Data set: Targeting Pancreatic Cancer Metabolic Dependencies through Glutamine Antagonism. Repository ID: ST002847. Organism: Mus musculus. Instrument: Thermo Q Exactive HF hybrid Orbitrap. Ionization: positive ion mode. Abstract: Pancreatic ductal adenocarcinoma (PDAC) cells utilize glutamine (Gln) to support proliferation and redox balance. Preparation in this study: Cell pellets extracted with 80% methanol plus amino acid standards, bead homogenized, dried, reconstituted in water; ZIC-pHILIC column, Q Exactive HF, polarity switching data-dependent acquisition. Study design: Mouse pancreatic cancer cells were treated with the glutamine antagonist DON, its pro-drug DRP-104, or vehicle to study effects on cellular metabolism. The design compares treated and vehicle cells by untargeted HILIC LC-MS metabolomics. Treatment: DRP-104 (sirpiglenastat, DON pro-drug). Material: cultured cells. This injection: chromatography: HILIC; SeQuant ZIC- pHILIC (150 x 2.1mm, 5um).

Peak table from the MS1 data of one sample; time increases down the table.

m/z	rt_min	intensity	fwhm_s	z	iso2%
212.0400	5.31	1.1e5	8	-	-
88.0762	5.31	9.1e4	50	-	-
78.0126	5.31	7.5e4	14	-	-
203.1388	5.31	5.3e4	46	-	-
78.0133	5.36	7.3e4	10	-	-
78.0020	5.36	5.3e4	32	-	-
212.1493	5.39	1.0e5	8	-	-
302.9166	5.39	1.0e5	7	-	-
78.0135	5.39	6.0e4	14	-	-
78.0241	5.39	3.5e4	23	-	-
212.0386	5.41	1.4e5	7	-	-
121.8996	5.41	9.0e4	8	-	-
186.2215	5.41	3.3e4	80	-	-
213.0948	5.43	1.9e5	20	-	-
124.0394	5.43	1.2e5	28	-	-
272.0776	5.43	5.3e4	30	-	-
357.3467	5.43	3.4e4	66	-	-
232.1541	5.45	2.3e5	29	1	-
152.0818	5.45	5.4e4	24	-	-
138.0661	5.45	3.6e4	27	-	-
77.9907	5.47	7.9e4	27	-	-
183.1015	5.49	1.3e5	32	-	-
121.8990	5.49	8.3e4	5	-	-
77.9903	5.49	7.0e4	10	-	-
77.9791	5.49	3.7e4	18	-	-
121.8785	5.54	9.6e4	7	-	-
116.0708	5.54	8.1e4	35	-	-
78.0136	5.54	8.1e4	15	-	-
121.9007	5.54	8.0e4	22	-	-
705.5887	5.54	5.7e4	17	-	-
212.1524	5.60	1.1e5	8	-	-
77.9792	5.60	3.5e4	54	-	-
282.1906	5.63	6.1e4	35	-	-
212.2075	5.63	4.5e4	30	-	-
78.0252	5.63	3.8e4	27	-	-
113.0347	5.65	1.4e5	16	-	-
121.8575	5.65	8.1e4	20	-	-
269.1602	5.65	3.9e4	28	-	-
237.0867	5.65	3.2e4	21	-	-
151.0613	5.65	3.2e4	69	-	-
289.6404	5.65	3.2e4	13	-	-
212.1501	5.67	1.4e5	11	-	-
121.8774	5.70	1.1e5	20	-	-
121.9006	5.70	8.7e4	12	-	-
121.8558	5.70	8.7e4	25	-	-
189.1233	5.70	6.7e4	37	-	-
78.0022	5.70	6.3e4	15	-	-
78.0130	5.72	7.7e4	22	-	-
78.0133	5.74	8.2e4	14	-	-
214.2523	5.74	6.3e4	137	-	-
236.0912	5.74	3.2e4	25	-	-
212.0384	5.76	1.5e5	19	-	-
78.0019	5.76	6.9e4	19	-	-
176.0948	5.78	4.2e4	25	-	-
750.6254	5.78	3.2e4	66	-	-
269.1005	5.82	5.3e4	21	-	-
487.5078	5.82	3.4e4	8	-	-
479.1903	5.85	1.6e5	21	1	-
256.2993	5.85	4.7e4	126	-	-
78.0245	5.87	4.2e4	24	-	-
219.1337	5.89	4.9e4	38	-	-
212.2062	5.89	4.7e4	72	-	-
176.0375	5.89	3.4e4	16	-	-
121.8780	5.91	1.0e5	12	-	-
78.0135	5.91	7.4e4	12	-	-
78.0241	5.91	3.7e4	17	-	-
121.8999	5.93	8.4e4	9	-	-
172.1329	5.93	3.3e4	26	-	-
77.9906	5.95	9.2e4	24	-	-
121.8559	5.95	9.2e4	10	-	-
99.0556	6.00	7.0e4	80	-	-
125.0710	6.00	5.5e4	96	-	-
121.9005	6.02	7.2e4	12	-	-
121.8798	6.02	6.4e4	7	-	-
132.1019	6.02	3.7e4	43	-	-
191.0483	6.02	3.5e4	23	-	-
135.0303	6.02	3.5e4	18	-	-
78.0250	6.04	3.8e4	12	-	-
121.9213	6.04	3.5e4	26	-	-
121.8339	6.04	3.3e4	18	-	-
121.8783	6.09	9.8e4	7	-	-
260.1600	6.09	4.7e4	30	-	-
183.0764	6.09	4.6e4	23	-	-
140.0298	6.09	3.4e4	17	-	-
224.9530	6.11	3.5e4	45	-	-
239.1748	6.11	3.5e4	22	-	-
121.8981	6.13	7.6e4	14	-	-
121.8766	6.15	1.0e5	8	-	-
222.1218	6.15	5.5e4	23	-	-
138.1276	6.19	2.3e5	29	-	-
121.8755	6.19	1.0e5	6	-	-
121.8543	6.19	1.0e5	7	-	-
78.0126	6.19	9.5e4	10	-	-
77.9901	6.19	8.9e4	17	-	-
303.9245	6.19	8.6e4	60	-	-
487.5115	6.19	5.8e4	11	-	-
78.0006	6.19	5.5e4	10	-	-
121.8988	6.21	9.9e4	6	-	-
88.0761	6.21	9.5e4	25	-	-
78.0240	6.21	4.7e4	6	-	-
77.9785	6.21	4.2e4	11	-	-
305.9223	6.21	3.6e4	52	-	-
204.1228	6.21	3.5e4	27	-	-
121.8323	6.21	3.5e4	40	-	-
78.0121	6.23	8.2e4	11	-	-
128.9535	6.23	3.3e4	44	-	-
184.0967	6.26	1.1e5	23	-	-
121.8784	6.26	7.8e4	7	-	-
749.6223	6.26	6.6e4	35	-	-
353.2062	6.26	3.8e4	37	-	-
187.1077	6.26	3.3e4	99	-	-
121.8545	6.28	9.8e4	19	-	-
78.0121	6.28	8.4e4	16	-	-
214.1010	6.28	6.9e4	21	-	-
78.0012	6.28	6.9e4	8	-	-
77.9896	6.28	6.8e4	11	-	-
82.0657	6.28	3.2e4	28	-	-
212.0402	6.32	1.5e5	13	-	-
155.0582	6.32	8.0e4	19	-	-
77.9895	6.32	7.3e4	6	-	-
212.1496	6.34	1.6e5	14	-	-
763.5978	6.34	6.0e4	13	-	-
77.9903	6.34	5.9e4	5	-	-
154.0952	6.34	4.7e4	20	-	-
217.1540	6.34	4.7e4	29	-	-
160.0966	6.34	4.5e4	22	-	-
121.8516	6.36	8.8e4	5	-	-
126.0663	6.36	6.4e4	20	-	-
154.0262	6.36	4.9e4	18	-	-
182.0602	6.36	4.2e4	22	-	-
77.9767	6.36	4.1e4	13	-	-
182.0559	6.36	4.0e4	16	-	-
183.0046	6.36	3.7e4	11	-	-
215.1387	6.38	1.4e5	34	-	-
121.8964	6.38	9.0e4	8	-	-
77.9877	6.38	8.5e4	6	-	-
78.0105	6.38	7.5e4	6	-	-
77.9995	6.38	6.3e4	14	-	-
152.0565	6.40	3.7e4	34	-	-
228.2068	6.40	3.4e4	64	-	-
212.0639	6.40	3.3e4	16	-	-
617.3597	6.42	7.1e4	29	-	-
74.0607	6.45	5.2e4	10	-	-
178.0530	6.45	4.7e4	19	-	-
121.8981	6.47	9.2e4	8	-	-
90.0554	6.47	8.1e4	30	-	-
152.0568	6.47	3.4e4	11	-	-
109.1014	6.47	3.3e4	93	-	-
259.9816	6.49	1.7e5	5	-	-
261.9771	6.49	7.7e4	4	-	-
101.0713	6.49	6.8e4	8	-	-
113.0711	6.49	5.8e4	23	-	-
298.9302	6.49	5.4e4	4	-	-
212.2078	6.49	5.2e4	23	-	-
218.9552	6.49	5.0e4	5	-	-
156.0766	6.49	3.6e4	9	-	-
100.1124	6.49	3.3e4	49	-	-
126.1026	6.49	3.3e4	9	-	-
212.0383	6.51	2.1e5	18	-	-
121.8530	6.51	8.9e4	5	-	-
77.9884	6.51	7.8e4	9	-	-
100.0397	6.51	6.7e4	22	-	-
370.1532	6.51	5.0e4	21	-	-
212.8284	6.51	4.5e4	35	-	-
166.0723	6.53	1.4e5	25	-	-
424.1852	6.53	3.9e4	125	-	-
276.1258	6.53	3.8e4	23	-	-
798.5390	6.53	3.3e4	35	-	-
126.1278	6.53	3.2e4	18	-	-
112.1122	6.55	2.1e5	12	-	-
78.0119	6.55	7.4e4	5	-	-
244.1905	6.55	5.7e4	40	-	-
229.1989	6.55	3.4e4	23	-	-
168.0654	6.57	3.9e4	38	-	-
289.0399	6.60	6.5e4	17	-	-
228.1225	6.60	4.0e4	56	-	-
211.9822	6.62	5.5e4	19	3	-
255.1446	6.62	3.8e4	26	-	-
241.1543	6.65	1.1e5	27	-	-
77.9914	6.65	8.6e4	6	-	-
78.0042	6.65	3.3e4	40	-	-
212.1510	6.68	2.3e5	31	1	-
245.0764	6.68	2.2e5	16	1	-
121.8780	6.68	1.7e5	9	-	-
88.0761	6.68	9.5e4	30	-	-
212.2061	6.68	7.1e4	38	-	-
763.6030	6.68	4.8e4	19	-	-
768.5506	6.68	3.8e4	14	-	-
112.0758	6.68	3.5e4	12	-	-
289.6401	6.68	3.4e4	52	-	-
121.9660	6.68	3.3e4	37	-	-
252.0485	6.70	5.0e4	27	-	-
174.0760	6.70	4.3e4	10	-	-
121.8466	6.70	3.6e4	37	-	-
371.0315	6.70	3.5e4	20	-	-
121.8699	6.70	3.4e4	10	-	-
78.0013	6.72	1.0e5	13	-	-
166.1245	6.72	7.8e4	10	-	-
756.5502	6.72	5.9e4	40	-	-
121.8601	6.72	3.6e4	37	-	-
